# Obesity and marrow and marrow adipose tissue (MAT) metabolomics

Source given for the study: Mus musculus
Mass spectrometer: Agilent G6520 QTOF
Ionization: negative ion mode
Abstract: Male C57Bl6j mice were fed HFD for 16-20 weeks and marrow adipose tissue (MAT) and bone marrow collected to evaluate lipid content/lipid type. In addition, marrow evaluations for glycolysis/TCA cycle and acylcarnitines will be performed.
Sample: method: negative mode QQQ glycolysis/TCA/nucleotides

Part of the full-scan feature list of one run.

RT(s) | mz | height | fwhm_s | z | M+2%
1623 | 515.287 | 2.7e3 | 178 | - | -
1623 | 530.321 | 2.6e3 | 96 | - | -
1623 | 538.963 | 2.4e3 | 14 | 1 | -
1624 | 380.979 | 7.8e3 | 20 | 1 | -
1624 | 444.976 | 3.8e3 | 25 | - | -
1624 | 529.294 | 2.8e3 | 178 | - | -
1624 | 473.274 | 2.6e3 | 65 | - | -
1625 | 503.280 | 5.0e3 | 154 | - | -
1625 | 490.288 | 2.3e3 | 34 | - | -
1625 | 588.959 | 2.0e3 | 11 | - | -
1626 | 430.977 | 3.5e3 | 20 | 1 | -
1628 | 501.270 | 2.9e3 | 190 | - | -
1630 | 434.300 | 2.6e3 | 66 | - | -
1630 | 504.297 | 2.1e3 | 36 | - | -
1631 | 447.274 | 2.1e3 | 81 | - | -
1631 | 472.253 | 2.0e3 | 91 | - | -
1631 | 671.338 | 1.9e3 | 117 | - | -
1633 | 227.204 | 2.3e3 | 19 | - | -
1634 | 421.229 | 7.2e3 | 13 | 1 | -
1635 | 265.151 | 3.7e3 | 14 | 1 | -
1637 | 505.284 | 2.2e3 | 55 | - | -
1639 | 241.220 | 2.1e3 | 17 | - | -
1640 | 297.156 | 2.6e3 | 13 | 1 | -
1640 | 255.825 | 2.3e3 | 180 | - | -
1641 | 293.181 | 2.6e3 | 13 | - | -
1641 | 505.280 | 2.3e3 | 37 | - | -
1642 | 311.171 | 6.9e3 | 12 | 1 | 10
1642 | 463.272 | 4.4e3 | 85 | 1 | -
1642 | 256.239 | 3.2e3 | 35 | 1 | -
1642 | 257.822 | 2.5e3 | 102 | - | -
1644 | 325.186 | 5.3e3 | 12 | 1 | 13
1645 | 585.347 | 1.6e4 | 12 | 1 | 11
1646 | 621.324 | 1.5e4 | 12 | 1 | 42
1646 | 419.012 | 2.1e3 | 20 | 1 | 38
1646 | 284.270 | 2.1e3 | 76 | 1 | -
1647 | 490.285 | 2.0e3 | 62 | - | -
1649 | 119.019 | 2.2e3 | 252 | - | -
1659 | 211.934 | 2.0e3 | 259 | - | -
1663 | 289.912 | 1.9e3 | 196 | - | -
1671 | 388.136 | 2.0e3 | 219 | - | -
1684 | 327.021 | 3.3e3 | 394 | - | -
1685 | 268.904 | 2.1e3 | 188 | - | -
1689 | 250.984 | 2.1e3 | 169 | - | -
1690 | 347.091 | 2.2e3 | 179 | - | -
1739 | 513.297 | 1.9e3 | 117 | - | -
1751 | 330.979 | 3.1e3 | 107 | - | -
1800 | 503.279 | 2.6e3 | 107 | - | -
1812 | 311.911 | 1.9e3 | 203 | - | -
1829 | 330.978 | 2.1e3 | 47 | - | -
1836 | 250.983 | 1.9e3 | 154 | - | -
1838 | 347.091 | 1.9e3 | 123 | - | -
1841 | 248.045 | 2.1e3 | 9 | - | -
1867 | 249.036 | 8.8e3 | 210 | - | -
1896 | 249.033 | 9.2e3 | 37 | - | -
1920 | 249.037 | 8.8e3 | 16 | 1 | -
1957 | 249.031 | 9.9e3 | 15 | - | -
1964 | 256.239 | 2.0e3 | 137 | - | -
1999 | 249.036 | 9.2e3 | 9 | - | -
2034 | 249.032 | 1.0e4 | 18 | - | -
2058 | 249.032 | 1.0e4 | 9 | - | -
